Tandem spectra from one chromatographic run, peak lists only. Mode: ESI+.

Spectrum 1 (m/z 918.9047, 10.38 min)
88.1133 2
612.8874 10
613.8915 100
614.8960 54
615.8986 5

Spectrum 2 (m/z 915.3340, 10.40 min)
608.8634 1
609.8675 11
610.8722 65
611.8788 69
612.8846 52
613.8909 25
614.8929 4
912.4040 2
915.3322 100

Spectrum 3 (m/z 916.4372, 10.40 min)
609.8685 2
609.9272 1
610.8740 21
611.8789 100
612.8853 94
613.8917 57
614.8968 9
615.8969 1
913.4113 3

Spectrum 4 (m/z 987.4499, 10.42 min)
88.1134 49
89.1148 2
905.7568 100

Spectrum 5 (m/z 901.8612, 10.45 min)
245.2262 2
263.2364 6
264.2402 3
265.2523 4
266.2563 2
319.2637 1
337.2727 2
339.2896 6
340.2924 4
574.4897 2
575.5025 3
576.5068 6
577.5181 6
578.5223 10
599.5029 18
600.5062 33
601.5168 77
602.5203 100
603.5332 57
604.5358 77
605.5514 5
606.5512 9
627.5347 6
628.5367 15
630.5524 3
866.7681 11
884.7759 69
898.9250 6

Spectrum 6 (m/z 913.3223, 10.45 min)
591.5314 1
592.5373 1
601.5225 1
602.5245 1
603.5388 1
604.5357 1
607.8569 2
608.8584 21
609.8649 26
610.8710 22
611.8804 13
612.8839 9
613.8904 4
614.8931 1
910.4158 1
913.3206 100

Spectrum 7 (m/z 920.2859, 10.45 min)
613.8933 32
614.8943 85
615.8976 100
616.9030 5

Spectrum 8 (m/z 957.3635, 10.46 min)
59.0624 3
603.5434 2
673.5132 2
940.8210 3
957.3623 100

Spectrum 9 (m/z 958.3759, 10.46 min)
59.0630 3
88.1140 2
604.5524 1
611.5493 2
613.5410 1
663.4495 2
663.4772 2
675.5477 1
676.5459 1
941.8095 2
955.3591 2
955.7361 1
958.3643 100

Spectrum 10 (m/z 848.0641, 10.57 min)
184.0701 13
264.2504 15
547.4686 11
548.4636 49
548.4870 25
549.4631 11
549.4866 77
550.5012 100
573.4791 40
573.5120 17
574.4658 28
574.4934 88
574.5279 34
575.4724 11
575.5042 50
575.5253 23
575.5418 17
576.4886 56
576.5179 90
576.5422 28
577.5159 23
602.5089 17
602.5240 45
797.7617 7
812.8234 34
830.8425 14
830.8661 31

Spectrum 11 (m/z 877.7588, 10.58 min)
239.2366 2
247.2417 1
263.2365 1
265.2528 5
266.2566 3
313.2740 2
314.2768 1
339.2897 2
340.2937 1
550.4896 2
551.5022 1
552.5056 2
575.5037 23
576.5073 38
577.5176 81
578.5209 100
579.5338 17
580.5360 27
602.6125 1
603.5340 61
604.5378 84
605.5541 7
606.5517 14
842.7669 2
860.7797 19
875.0020 6

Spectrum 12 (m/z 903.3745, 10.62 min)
263.2361 1
265.2523 3
339.2888 2
575.5021 4
576.5050 4
577.5176 2
578.5226 2
601.5179 28
602.5217 24
603.5321 100
604.5360 62
605.5491 25
606.5518 23
629.5500 5
630.5530 6
868.7780 2
885.7895 4
886.7922 11
900.9327 2

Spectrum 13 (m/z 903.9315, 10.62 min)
247.2414 1
263.2377 3
264.2395 1
265.2531 5
266.2562 2
339.2897 4
340.2931 2
341.3049 1
575.5032 6
576.5068 11
577.5193 3
578.5230 5
601.5176 35
602.5212 49
603.5322 72
604.5358 100
605.5508 32
606.5508 45
629.5493 7
630.5534 15
631.5646 1
632.5680 3
868.7820 5
886.7932 34
900.9361 6

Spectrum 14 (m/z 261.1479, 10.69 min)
88.1119 49
98.9710 26
98.9812 92
140.0037 78
159.0133 66
160.0089 100
160.0303 50
202.0323 19
219.0934 59

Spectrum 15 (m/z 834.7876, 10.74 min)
184.0726 39
535.5042 13
537.5217 79
549.4847 7
551.5074 3
561.5253 76
563.5411 22
565.5546 3
575.5004 21
577.5209 15
589.5529 8
591.5898 2
775.5030 2
781.8130 2
817.7380 4
817.7739 10
817.8487 2
831.9341 2
834.7949 100

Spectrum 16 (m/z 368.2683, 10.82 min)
81.0689 1
88.1122 100
89.1159 39
90.1187 8
102.0929 3
121.0984 1
123.1220 2
199.9655 4
214.1662 1
323.3186 2
368.2694 54

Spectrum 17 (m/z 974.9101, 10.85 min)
59.0619 1
88.1130 8
579.5351 4
580.5280 4
580.5643 4
856.8018 2
872.7638 14
872.8057 9
872.8305 2
873.7765 100
889.7545 11
915.7623 2
925.8808 3
925.9438 1
939.9752 5
956.9141 5
957.9124 4
974.9039 76

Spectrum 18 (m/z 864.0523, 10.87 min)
563.5374 36
564.5395 76
565.5439 3
566.5588 5
576.4948 2
577.5208 10
578.5226 19
579.5239 2
580.5249 1
589.5566 42
590.5569 100
591.5782 1
592.5517 2
603.5349 2
604.5301 3
605.5327 3
762.6096 1
810.8463 1
828.8459 2
846.7911 17
846.8193 9

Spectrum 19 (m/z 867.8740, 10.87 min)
253.2535 4
254.2572 2
327.2912 2
328.2942 1
577.6846 1
578.6887 3
579.5331 75
580.5371 100
581.5335 1
581.9243 2
582.1202 7
582.4822 3
865.0486 4

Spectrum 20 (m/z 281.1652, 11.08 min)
93.0340 1
121.0279 3
122.0309 3
123.0338 3
149.0223 61
150.0262 86
151.0283 100
205.0829 3
206.0883 10
207.0905 22
281.1657 28

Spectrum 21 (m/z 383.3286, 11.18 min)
81.0702 2
102.1288 1
104.9952 1
177.1694 1
247.2450 1
300.1861 1
301.1398 93
301.2083 1
383.3302 100

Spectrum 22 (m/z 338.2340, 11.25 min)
59.0631 100
60.0635 16
60.0830 36
83.0846 2
85.0991 3
88.1122 3
101.0593 2
102.1260 5
142.1249 1
149.0221 13
151.9638 2
159.0984 2
205.0918 3
233.9729 1
279.0788 2
279.1589 19
303.2894 2
303.3133 7
321.2063 7
321.3118 12

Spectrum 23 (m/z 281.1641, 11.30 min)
93.0342 1
121.0285 3
122.0313 3
123.0329 3
149.0226 55
150.0262 80
151.0281 100
205.0844 4
206.0882 8
207.0912 20
281.1642 29

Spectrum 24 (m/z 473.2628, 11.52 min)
59.0626 10
74.1078 1
88.1114 5
102.1248 1
147.0164 1
183.0597 1
226.9992 1
301.1351 1
301.1545 1
325.0026 1
357.1451 1
412.9987 1
413.1120 1
413.2672 25
413.3228 1
414.2789 2
415.2750 4
473.2649 100

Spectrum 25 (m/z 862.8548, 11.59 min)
505.4955 1
519.5153 4
521.5261 1
533.5297 10
535.5468 2
547.5429 3
561.5596 1
563.4999 1
563.5776 8
575.5052 1
575.5750 5
577.5900 3
589.5924 13
591.6075 33
603.6067 3
605.6262 2
617.6307 1
804.5542 1
845.7310 1
845.8510 4
862.8567 100

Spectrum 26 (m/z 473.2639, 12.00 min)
59.0622 12
88.1129 6
189.1233 1
222.9082 1
226.9957 1
301.1423 5
302.9880 1
327.9312 1
352.9403 1
353.1533 2
357.1450 4
368.9370 1
371.1634 1
378.9329 1
412.7992 1
413.0688 2
413.2303 1
413.2665 29
414.2694 4
415.1425 1
415.3004 1
429.1983 2
438.4098 1
455.3970 1
455.9791 1
456.3538 1
456.4050 1
473.2635 100

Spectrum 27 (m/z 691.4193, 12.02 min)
301.1402 34
413.2661 100
691.4130 41

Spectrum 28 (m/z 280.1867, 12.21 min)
121.0284 4
122.0317 3
149.0233 100
150.0267 100
205.0853 7
206.0893 19

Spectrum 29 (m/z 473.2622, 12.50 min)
59.0625 13
88.1134 6
102.1293 1
195.0378 1
226.9911 1
301.1402 3
353.1495 1
357.1469 4
368.9703 1
378.9198 1
412.9778 1
413.0409 2
413.2651 30
414.2700 4
415.2756 2
438.9323 1
473.2638 100

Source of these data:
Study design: Tibialis anterior muscle from wild type mice and mdx/mTR mice, a model of muscular dystrophy, was profiled by metabolomics and shotgun lipidomics. The two genotype groups (6 mice each) are compared.
Sample: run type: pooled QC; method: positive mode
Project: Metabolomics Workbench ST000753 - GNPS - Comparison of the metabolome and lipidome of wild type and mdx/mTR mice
